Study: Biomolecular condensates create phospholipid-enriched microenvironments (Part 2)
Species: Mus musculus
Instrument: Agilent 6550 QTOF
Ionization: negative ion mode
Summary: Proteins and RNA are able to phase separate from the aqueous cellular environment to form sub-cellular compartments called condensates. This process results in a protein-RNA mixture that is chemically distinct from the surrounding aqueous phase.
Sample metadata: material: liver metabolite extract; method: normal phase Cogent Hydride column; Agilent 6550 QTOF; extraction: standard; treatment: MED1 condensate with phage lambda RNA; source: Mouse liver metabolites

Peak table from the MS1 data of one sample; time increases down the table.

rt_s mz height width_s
16 1215.981 2.8e3 25
16 988.929 2.6e3 14
16 1138.920 2.6e3 13
19 1094.929 2.7e3 16
20 233.029 2.7e3 9
20 1188.913 2.3e3 16
26 888.936 2.7e3 13
35 288.006 5.0e4 7
35 271.052 3.4e4 9
36 373.083 5.0e4 14
36 82.006 4.9e4 5
36 333.036 4.8e4 14
36 190.015 4.8e4 7
36 121.030 4.4e4 15
36 389.077 4.3e4 12
36 324.032 4.2e4 14
36 160.025 4.1e4 11
36 266.030 4.1e4 13
36 281.029 3.9e4 12
36 102.020 3.8e4 13
36 356.009 3.8e4 14
36 282.040 3.7e4 12
36 174.041 3.3e4 14
36 317.528 3.3e4 9
36 295.031 3.2e4 11
36 139.003 3.1e4 14
36 286.998 3.0e4 15
37 218.491 4.6e4 9
37 537.636 3.8e4 12
37 173.000 3.7e4 4
37 347.067 3.3e4 12
37 374.010 2.7e4 14
37 132.031 2.6e4 14
37 698.009 2.4e4 13
38 539.942 4.6e4 13
38 353.000 3.5e4 15
38 376.992 3.2e4 13
38 454.003 3.0e4 13
38 126.905 2.4e4 14
38 225.001 2.2e4 14
